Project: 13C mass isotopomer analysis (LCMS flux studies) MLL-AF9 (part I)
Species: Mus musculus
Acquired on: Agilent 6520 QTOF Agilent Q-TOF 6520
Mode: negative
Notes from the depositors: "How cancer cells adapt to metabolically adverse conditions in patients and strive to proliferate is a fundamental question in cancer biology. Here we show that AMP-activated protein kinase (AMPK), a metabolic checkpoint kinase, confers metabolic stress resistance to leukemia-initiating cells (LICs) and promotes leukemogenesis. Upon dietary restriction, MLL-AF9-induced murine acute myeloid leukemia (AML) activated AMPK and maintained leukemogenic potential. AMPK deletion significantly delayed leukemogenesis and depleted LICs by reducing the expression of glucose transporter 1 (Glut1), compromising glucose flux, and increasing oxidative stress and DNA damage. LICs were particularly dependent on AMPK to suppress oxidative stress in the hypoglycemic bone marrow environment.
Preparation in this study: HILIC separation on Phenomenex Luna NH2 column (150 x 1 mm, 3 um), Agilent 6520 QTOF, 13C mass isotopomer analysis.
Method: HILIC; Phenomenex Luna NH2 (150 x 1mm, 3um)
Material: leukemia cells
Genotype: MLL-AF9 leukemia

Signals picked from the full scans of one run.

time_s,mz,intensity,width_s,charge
153,768.548,3.7e3,15,-
153,337.204,3.6e3,9,-
153,728.554,3.5e3,91,-
153,258.920,2.9e3,29,-
153,446.354,2.5e3,15,-
153,748.473,2.3e3,18,-
153,368.975,2.3e3,6,-
153,425.260,2.2e3,5,-
153,261.054,1.5e3,9,-
154,307.194,5.2e3,6,1
154,381.232,3.7e3,5,-
154,337.207,3.4e3,7,-
154,798.511,2.5e3,11,-
154,708.471,1.7e3,5,1
154,858.560,1.5e3,25,-
154,554.338,1.4e3,13,-
154,469.285,1.4e3,4,-
154,485.282,1.3e3,8,-
154,645.448,1.2e3,23,-
155,775.459,5.6e3,8,-
155,703.529,1.7e3,14,-
155,859.531,1.3e3,8,-
156,684.438,4.1e3,20,-
156,809.524,2.8e3,11,-
156,504.274,2.4e3,9,1
156,774.489,2.1e3,17,-
156,777.470,1.7e3,7,-
156,411.243,1.3e3,9,-
156,749.477,1.3e3,14,-
157,309.173,5.0e3,6,1
157,353.204,4.5e3,10,1
157,250.143,3.9e3,6,-
157,247.044,2.9e3,5,-
157,397.228,2.0e3,6,-
157,506.288,1.8e3,8,-
157,154.946,1.4e3,11,-
157,180.989,1.3e3,19,-
158,797.511,2.7e3,7,-
158,778.547,1.3e3,13,-
158,404.149,1.3e3,12,-
159,834.576,3.9e3,29,-
159,815.491,3.3e3,7,-
159,835.545,2.8e3,9,-
159,349.204,2.3e3,7,-
160,785.521,2.9e3,29,-
160,686.438,2.5e3,11,1
160,798.527,2.2e3,20,-
160,800.508,1.6e3,11,1
160,130.992,1.4e3,33,-
161,812.538,4.1e3,24,-
161,836.559,2.8e3,47,-
161,829.502,1.5e3,9,1
161,838.546,1.4e3,15,-
161,870.512,1.4e3,12,-
162,710.454,5.8e3,19,1
162,271.094,3.1e3,11,-
162,734.497,2.9e3,17,-
162,649.388,1.8e3,10,1
162,583.267,1.5e3,9,-
162,860.578,1.4e3,18,-
162,649.459,1.3e3,15,-
162,716.494,1.3e3,5,-
162,807.575,1.3e3,5,-
163,754.533,1.4e3,9,-
163,656.562,1.2e3,19,-
164,765.473,5.3e3,10,-
164,526.290,3.3e3,10,1
164,766.500,2.8e3,6,-
164,823.580,2.6e3,30,-
164,569.252,2.4e3,9,-
164,813.536,2.3e3,25,1
164,837.548,2.0e3,17,1
164,809.539,1.7e3,16,-
164,251.131,1.3e3,10,-
165,183.011,5.0e3,11,-
165,786.524,3.2e3,53,1
165,715.460,1.3e3,13,-
166,302.065,2.6e3,30,-
166,739.476,2.5e3,26,1
166,558.240,2.4e3,9,1
166,528.305,2.0e3,8,-
167,760.513,5.9e3,29,1
167,822.576,5.4e3,29,-
167,703.465,4.3e3,10,-
167,406.261,2.2e3,9,-
167,304.065,1.5e3,28,-
167,321.171,1.3e3,7,-
168,555.238,3.6e3,12,-
168,303.230,3.0e3,12,-
168,754.518,1.8e3,9,-
168,435.319,1.4e3,14,-
169,488.314,3.7e3,10,1
169,390.270,3.3e3,9,-
169,504.306,3.0e3,9,1
169,520.255,2.9e3,9,1
169,246.072,2.7e3,9,-
169,275.169,1.5e3,8,-
169,755.510,1.3e3,20,-
170,789.522,1.8e3,44,-
170,552.214,1.5e3,9,-
